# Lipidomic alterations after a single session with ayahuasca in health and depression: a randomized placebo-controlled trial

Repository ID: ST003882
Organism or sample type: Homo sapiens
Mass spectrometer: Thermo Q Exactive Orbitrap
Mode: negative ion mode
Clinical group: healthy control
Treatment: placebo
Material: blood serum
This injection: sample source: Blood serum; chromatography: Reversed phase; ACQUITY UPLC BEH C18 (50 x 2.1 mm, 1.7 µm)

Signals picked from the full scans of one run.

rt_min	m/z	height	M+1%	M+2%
13.10	229.072	1.6e5	-	-
13.11	380.033	3.7e5	-	-
13.11	130.992	3.4e5	-	-
13.11	491.246	2.6e5	-	-
13.11	259.082	2.2e5	-	-
13.11	264.161	2.1e5	-	-
13.11	207.066	1.6e5	-	-
13.11	475.175	1.6e5	-	-
13.11	131.035	1.6e5	-	-
13.12	243.087	3.0e5	-	-
13.12	231.124	2.3e5	-	-
13.12	257.052	2.2e5	-	-
13.12	357.156	1.9e5	-	-
13.12	492.246	1.8e5	-	-
13.13	197.082	2.8e5	-	-
13.13	503.286	1.9e5	-	-
13.13	144.111	1.8e5	-	-
13.14	116.929	4.2e5	-	-
13.14	141.022	3.5e5	-	-
13.14	367.262	2.4e5	-	-
13.14	457.245	2.3e5	-	-
13.15	100.934	3.9e5	-	-
13.15	101.061	2.7e5	-	-
13.15	365.956	2.4e5	-	-
13.15	431.030	2.2e5	-	-
13.15	211.098	2.0e5	-	-
13.15	478.230	1.8e5	-	-
13.17	209.067	3.8e5	-	-
13.17	489.248	3.1e5	-	-
13.17	125.043	3.1e5	-	-
13.17	199.061	2.7e5	-	-
13.17	127.040	2.6e5	-	-
13.17	194.989	2.2e5	-	-
13.17	417.250	2.0e5	-	-
13.17	494.342	1.9e5	-	-
13.18	937.896	1.9e5	-	-
13.18	141.053	1.8e5	-	-
13.18	489.270	1.7e5	-	-
13.18	399.203	1.6e5	-	-
13.19	390.001	4.1e5	-	-
13.19	403.234	2.4e5	-	-
13.19	125.097	2.3e5	-	-
13.19	247.119	2.1e5	-	-
13.20	414.923	3.9e5	-	-
13.20	615.324	3.8e5	-	-
13.20	364.979	3.4e5	-	-
13.20	338.937	3.3e5	-	-
13.20	441.943	3.1e5	-	-
13.20	159.103	2.5e5	-	-
13.20	277.936	2.2e5	-	-
13.20	433.208	2.2e5	-	-
13.20	401.182	2.1e5	-	-
13.22	307.998	3.2e5	-	-
13.22	551.032	3.0e5	-	-
13.22	250.917	2.9e5	-	-
13.22	242.028	2.1e5	-	-
13.22	217.089	2.1e5	-	-
13.22	496.927	2.0e5	-	-
13.22	150.056	1.9e5	-	-
13.23	443.046	3.1e5	-	-
13.23	429.213	3.1e5	-	-
13.23	742.540	3.0e5	-	-
13.23	250.982	2.6e5	-	-
13.23	159.976	2.4e5	-	-
13.23	145.087	2.2e5	-	-
13.23	207.066	2.0e5	-	-
13.23	343.140	1.9e5	-	-
13.24	602.974	4.0e5	-	-
13.24	389.077	3.3e5	-	-
13.24	523.946	3.1e5	-	-
13.24	340.934	2.3e5	-	-
13.24	551.344	2.3e5	-	-
13.24	255.088	2.2e5	-	-
13.24	522.969	2.2e5	-	-
13.24	519.240	2.0e5	-	-
13.25	203.009	3.6e5	-	-
13.25	385.002	3.5e5	-	-
13.25	547.990	3.5e5	-	-
13.25	334.917	2.9e5	-	-
13.25	241.071	2.7e5	-	-
13.25	543.284	2.5e5	-	-
13.25	358.946	2.3e5	-	-
13.25	479.323	2.2e5	-	-
13.25	459.261	2.0e5	-	-
13.25	380.996	1.8e5	-	-
13.26	239.054	4.2e5	-	-
13.26	547.312	2.7e5	-	-
13.26	425.054	2.3e5	-	-
13.26	472.004	2.0e5	-	-
13.26	282.976	2.0e5	-	-
13.26	180.067	1.9e5	-	-
13.26	396.931	1.9e5	-	-
13.26	317.124	1.6e5	-	-
13.26	297.135	1.6e5	-	-
13.27	359.939	4.2e5	-	-
13.27	483.002	3.6e5	-	-
13.27	416.920	2.7e5	-	-
13.27	367.029	2.5e5	-	-
13.27	406.289	2.4e5	-	-
13.27	125.061	2.4e5	-	-
13.27	348.966	2.3e5	-	-
13.27	301.202	2.2e5	-	-
13.29	470.280	4.0e5	-	-
13.29	709.022	3.2e5	-	-
13.29	225.995	2.7e5	-	-
13.29	409.164	2.5e5	-	-
13.29	341.160	1.7e5	-	-
13.30	819.595	3.8e5	-	-
13.30	208.935	3.5e5	-	-
13.30	616.326	2.4e5	-	-
13.30	225.038	2.3e5	-	-
13.30	251.054	2.3e5	-	-
13.30	454.942	2.0e5	-	-
13.30	173.957	1.9e5	-	-
13.30	298.157	1.7e5	-	-
13.31	274.972	3.7e5	-	-
13.31	656.967	2.8e5	-	-
13.31	437.027	2.4e5	-	-
13.31	328.884	2.1e5	-	-
13.31	241.057	2.1e5	-	-
13.31	760.955	1.7e5	-	-
13.32	301.078	4.0e5	-	-
13.32	213.077	3.8e5	-	-
13.32	258.984	3.7e5	-	-
13.32	146.054	3.7e5	-	-
13.32	424.952	3.6e5	-	-
13.32	613.003	3.5e5	-	-
13.32	319.034	2.8e5	-	-
13.32	297.008	2.8e5	-	-
13.32	418.969	2.6e5	-	-
13.32	257.052	2.3e5	-	-
13.32	314.928	2.3e5	-	-
13.32	171.066	2.2e5	-	-
13.32	449.098	2.1e5	-	-
13.32	376.954	2.1e5	-	-
13.32	141.062	1.9e5	-	-
13.32	275.026	1.6e5	-	-
13.33	342.949	4.1e5	-	-
13.33	224.023	3.6e5	-	-
13.33	169.051	3.4e5	-	-
13.33	519.031	3.2e5	-	-
13.33	378.058	2.7e5	-	-
13.33	529.038	2.2e5	-	-
13.33	900.595	2.1e5	-	-
13.33	213.114	1.8e5	-	-
13.33	320.997	1.6e5	-	-
13.34	260.982	3.2e5	-	-
13.34	492.961	2.7e5	-	-
13.34	303.040	2.5e5	-	-
13.34	220.981	2.3e5	-	-
13.34	412.950	1.8e5	-	-
13.36	193.962	3.6e5	-	-
13.36	205.962	3.4e5	-	-
13.36	386.983	3.1e5	-	-
13.36	452.940	3.0e5	-	-
13.36	313.239	2.5e5	-	-
13.36	203.093	2.1e5	-	-
13.36	287.114	2.1e5	-	-
13.36	146.969	2.0e5	-	-
13.36	506.955	1.9e5	-	-
13.36	183.033	1.8e5	-	-
13.37	650.951	3.9e5	-	-
13.37	546.019	3.6e5	-	-
13.37	434.948	3.6e5	-	-
13.37	351.016	3.6e5	-	-
13.37	129.976	3.4e5	-	-
13.37	196.952	2.4e5	-	-
13.37	692.998	2.1e5	-	-
13.37	376.196	1.6e5	-	-
13.38	498.966	3.2e5	-	-
13.38	462.969	3.1e5	-	-
13.38	188.972	3.0e5	-	-
13.38	352.978	2.4e5	-	-
13.38	418.936	2.1e5	-	-
13.39	477.986	4.3e5	-	-
13.39	416.974	3.6e5	-	-
13.39	286.003	3.4e5	-	-
13.39	510.967	3.2e5	-	-
13.39	623.976	3.2e5	-	-
13.39	255.949	2.6e5	-	-
13.39	256.946	2.5e5	-	-
13.39	197.963	2.4e5	-	-
13.39	412.896	2.3e5	-	-
13.39	346.996	2.2e5	-	-
13.39	270.975	2.2e5	-	-
13.41	518.966	3.9e5	-	-
13.41	260.946	3.4e5	-	-
13.41	434.981	3.4e5	-	-
13.41	340.987	2.2e5	-	-
13.41	508.937	2.2e5	-	-
13.42	558.988	4.2e5	-	-
13.42	750.909	3.5e5	-	-
13.42	361.990	3.3e5	-	-
13.42	580.970	3.3e5	-	-
13.42	584.991	3.2e5	-	-
13.42	366.034	2.8e5	-	-
13.42	217.076	2.4e5	-	-
13.42	365.137	2.1e5	-	-
13.42	352.918	2.0e5	-	-
13.43	189.007	3.1e5	-	-
